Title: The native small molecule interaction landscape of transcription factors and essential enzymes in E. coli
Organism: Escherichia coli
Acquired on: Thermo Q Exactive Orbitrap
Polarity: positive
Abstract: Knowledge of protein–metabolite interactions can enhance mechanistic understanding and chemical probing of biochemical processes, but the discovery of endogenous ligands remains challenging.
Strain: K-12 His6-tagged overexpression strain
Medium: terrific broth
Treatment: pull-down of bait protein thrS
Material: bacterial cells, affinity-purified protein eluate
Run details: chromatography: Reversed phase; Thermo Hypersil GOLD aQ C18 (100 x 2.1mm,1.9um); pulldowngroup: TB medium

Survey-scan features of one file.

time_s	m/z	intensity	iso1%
435	517.402	2.4e6	29
435	533.397	1.0e6	27
435	118.157	6.5e5	-
435	390.264	4.9e5	-
435	574.264	4.4e5	-
435	164.143	1.4e5	-
436	469.403	2.0e8	27
436	485.397	4.9e7	26
436	501.392	1.7e7	25
436	523.374	5.1e5	27
436	441.370	3.9e5	-
436	475.613	1.5e5	-
436	152.070	1.0e5	-
437	293.243	1.2e5	-
437	696.443	9.2e4	-
439	488.300	2.8e6	29
439	409.161	1.5e6	26
439	666.432	1.9e5	-
439	710.458	1.7e5	-
439	390.286	8.7e4	-
440	525.428	1.3e6	-
440	526.276	8.8e5	-
440	118.088	6.4e5	-
440	541.423	3.6e5	-
440	754.484	1.8e5	-
440	527.423	1.6e5	-
440	365.133	1.4e5	-
441	118.158	4.3e5	-
441	553.397	3.2e5	-
441	798.511	1.6e5	-
442	297.212	2.6e5	-
442	180.097	1.4e5	-
443	515.423	1.4e7	32
443	531.418	3.1e6	33
443	547.412	1.9e6	33
443	569.393	3.0e5	37
443	688.498	2.9e5	-
443	644.472	2.9e5	-
445	513.428	8.4e5	-
445	483.418	4.9e5	-
445	235.140	3.7e5	-
445	732.523	2.0e5	-
447	516.316	1.4e5	-
448	1067.413	9.8e4	-
451	477.379	1.2e6	-
451	235.139	3.9e5	-
451	541.438	2.0e5	-
451	877.775	1.3e5	-
451	265.133	1.2e5	-
452	529.439	7.0e7	35
452	545.433	1.8e7	33
452	561.428	1.1e7	36
452	488.312	1.9e6	-
452	583.410	7.4e5	34
452	118.156	7.2e5	-
452	548.431	2.8e5	-
452	450.300	2.6e5	-
452	466.295	2.1e5	-
452	567.413	2.0e5	-
452	564.430	1.7e5	-
452	265.361	1.4e5	-
452	121.130	1.0e5	-
452	424.264	9.5e4	-
453	497.433	3.5e6	25
453	513.428	9.2e5	-
453	504.307	4.8e5	-
453	235.334	3.8e5	-
453	203.243	1.6e5	-
454	488.441	3.9e5	-
454	371.326	3.8e5	-
455	516.331	4.6e6	29
455	532.326	1.0e6	-
455	554.308	5.2e5	-
455	437.192	4.0e5	-
455	425.376	1.1e5	-
457	118.089	6.7e5	-
457	441.371	1.2e5	-
457	1377.015	8.5e4	-
458	689.533	7.0e5	-
459	733.559	8.4e5	-
459	777.585	5.8e5	-
460	543.454	1.5e7	36
460	559.449	4.4e6	34
460	575.444	3.5e6	36
460	597.425	3.1e5	-
460	793.579	1.4e5	-
460	105.138	1.1e5	-
461	141.107	1.8e5	-
461	118.020	1.2e5	-
463	511.449	1.1e6	-
463	527.444	2.2e5	-
463	258.216	1.2e5	-
464	118.089	7.1e5	-
465	541.460	5.0e6	28
465	557.454	1.4e6	-
465	573.449	1.1e6	-
465	235.335	4.6e5	-
465	117.986	1.4e5	-
465	118.094	1.2e5	-
465	199.216	1.1e5	-
466	242.283	1.2e7	18
466	257.219	4.2e6	16
466	468.331	1.3e5	-
467	518.311	1.2e5	-
467	293.243	1.1e5	-
469	677.536	1.1e6	-
469	709.526	9.2e5	-
469	118.225	1.3e5	-
469	121.130	1.3e5	-
470	585.486	3.3e6	32
470	617.475	9.4e5	-
470	118.088	8.6e5	-
470	693.531	8.5e5	-
470	601.481	8.3e5	-
470	118.158	6.6e5	-
470	279.264	3.9e5	-
470	238.246	3.3e5	-
470	557.471	2.1e5	-
470	118.150	1.6e5	-
471	333.204	1.4e5	-
472	525.465	9.5e5	-
473	629.512	1.5e6	-
473	645.507	5.0e5	-
473	292.274	1.6e5	-
475	155.154	1.5e5	-
476	673.538	7.9e5	-
476	705.528	4.2e5	-
476	689.533	3.6e5	-
477	717.564	4.4e5	-
478	1377.015	9.9e4	-
482	192.174	9.8e4	-
482	199.216	9.0e4	-
484	235.144	3.3e5	-
485	516.472	3.8e5	-
487	118.158	7.3e5	-
487	642.398	3.0e5	-
490	333.205	1.8e5	-
491	118.156	9.3e5	-
493	118.087	7.3e5	-
494	182.190	1.6e5	-
494	625.553	1.5e5	-
495	319.191	2.2e5	-
496	242.284	4.7e7	17
496	142.159	2.7e5	-
496	186.221	1.6e5	-
496	105.138	1.3e5	-
497	792.581	5.2e5	-
497	836.607	3.6e5	-
499	748.555	6.5e5	37
499	720.524	4.1e5	62
499	292.180	1.8e5	-
500	704.529	8.1e5	59
500	660.503	7.1e5	49
500	676.498	3.2e5	49
500	632.471	3.0e5	-
500	503.400	2.8e5	-
501	118.088	1.0e6	-
501	235.140	5.9e5	-
501	588.446	1.7e5	-
503	1221.843	7.7e5	97
503	1264.839	7.5e5	-
503	1280.833	5.5e5	80
503	1308.864	4.6e5	-
503	1324.857	3.1e5	88
503	1368.883	2.0e5	-
503	1442.972	1.9e5	-
504	1000.682	4.6e6	56
504	1044.708	4.2e6	60
504	956.656	4.0e6	62
504	1088.734	3.6e6	60
504	912.630	3.1e6	59
504	1132.760	3.1e6	49
504	1016.676	2.4e6	53
504	1060.703	2.4e6	64
504	1104.729	2.2e6	66
504	972.650	2.0e6	58
504	1176.787	1.9e6	-
504	1148.754	1.9e6	63
504	868.603	1.8e6	65
504	928.624	1.4e6	57
504	1192.781	1.3e6	65
504	1220.813	1.2e6	-
504	1236.808	9.4e5	62
504	1265.867	8.9e5	93
504	884.598	7.9e5	55
504	1309.892	5.8e5	83
504	824.577	5.7e5	-
504	1353.920	4.1e5	89
504	1397.945	4.0e5	-
506	118.156	1.1e6	-
506	1134.790	7.5e5	38
506	1178.820	6.8e5	45
506	1090.767	5.7e5	-
506	954.669	4.8e5	-
507	894.649	1.6e6	38
507	938.675	8.2e5	45
507	1234.831	2.0e5	-
508	850.623	2.7e6	52
508	866.618	2.1e6	55
508	910.644	7.7e5	-
508	1058.722	6.8e5	56
508	926.645	6.7e5	-
508	1014.697	6.7e5	-
508	1102.749	6.2e5	-
508	970.672	5.7e5	-
508	1074.718	5.0e5	44
508	1162.770	5.0e5	-
508	1118.744	4.3e5	78
508	1235.858	3.8e5	-
508	942.640	3.4e5	-
508	1146.775	3.1e5	-
509	806.597	4.7e6	48
509	1147.810	6.4e5	-
509	1030.692	4.6e5	83
509	1279.882	2.8e5	-
510	718.545	1.5e7	43
510	762.571	1.1e7	53
510	778.565	7.6e6	55
510	822.592	3.7e6	49
510	704.529	1.2e6	37
510	683.433	1.1e6	-
510	223.254	7.9e5	-
510	748.555	7.1e5	-
510	298.346	6.2e5	-
511	674.519	1.3e7	38
511	734.539	8.7e6	47
511	690.513	8.3e6	34
511	660.503	1.2e6	-
511	611.354	1.2e6	-
511	639.407	1.1e6	-
513	646.487	5.3e6	40
513	616.477	1.1e6	36
513	595.380	8.3e5	-
513	567.328	3.5e5	-
513	502.413	2.5e5	-
513	517.318	1.7e5	-
514	630.492	8.4e6	36
514	602.461	3.0e6	33
514	118.157	1.9e6	-
514	558.435	1.4e6	-
514	572.451	8.7e5	-
514	551.354	6.0e5	-
514	514.409	5.5e5	-
514	507.328	3.8e5	-
515	586.466	2.7e6	35
515	283.173	4.5e5	-
516	301.214	1.0e6	-
517	235.331	1.2e6	-
517	118.087	1.1e6	-
517	285.172	3.9e5	-
517	523.302	3.1e5	-
518	194.117	3.3e5	-
520	285.289	3.1e6	17
520	333.204	5.4e5	-
520	405.277	3.0e5	-
520	820.611	2.6e5	-
521	118.088	2.1e6	-
521	235.143	1.3e6	-
521	732.560	8.0e5	-
523	317.210	1.0e6	-
523	688.534	6.6e5	38
523	178.158	5.5e5	-
523	792.581	4.6e5	-
523	748.554	4.5e5	-
523	172.132	2.9e5	-
523	660.503	2.9e5	-
523	450.319	2.8e5	-
523	705.533	2.3e5	-
524	269.186	5.2e5	-
524	258.217	4.0e5	-
524	118.225	3.3e5	-
524	644.508	3.3e5	-
525	118.157	1.8e6	-
525	532.422	2.7e5	-
525	121.130	2.6e5	-
530	955.729	1.2e6	-
531	249.253	3.9e5	-
531	544.458	2.5e5	-
532	738.424	1.5e7	44
532	754.419	1.3e7	47
533	503.399	5.7e5	-
535	471.410	4.2e5	-
535	118.152	3.0e5	-
538	285.172	3.5e5	-
538	487.392	2.3e5	-
539	118.156	1.9e6	-
539	235.332	1.4e6	-
540	238.246	6.5e5	-
540	118.259	3.8e5	-
540	118.094	3.4e5	-
542	471.397	3.5e5	-
542	118.225	2.5e5	-
543	128.143	3.2e5	-
544	166.086	4.1e5	-
546	118.157	2.1e6	-
546	121.130	3.1e5	-
546	1377.015	2.9e5	-
547	121.130	2.6e5	-
550	632.527	3.3e5	-
550	278.252	2.5e5	-
551	118.260	4.3e5	-
552	1377.091	2.6e5	-
554	155.154	3.1e5	-
554	249.253	2.7e5	-
557	118.089	2.2e6	-
557	471.410	3.5e5	-
558	140.104	3.6e6	-
558	156.078	2.5e6	-
558	257.219	1.0e6	-
559	240.222	2.5e5	-
560	150.127	9.3e5	-
561	141.138	2.5e5	-
564	118.156	2.0e6	-
564	235.334	1.4e6	-
565	156.078	3.0e6	-
565	140.104	2.8e6	-
565	118.087	1.8e6	-
567	118.157	1.7e6	-
570	118.088	1.7e6	-
573	164.143	2.8e5	-
573	118.092	2.4e5	-
575	235.330	9.4e5	-
577	518.311	2.1e5	-
579	118.089	1.8e6	-
581	235.335	1.4e6	-
581	194.117	3.6e5	-
581	118.151	3.3e5	-
583	313.320	1.0e6	-
583	240.221	2.3e5	-
588	121.130	2.3e5	-
594	118.157	2.0e6	-
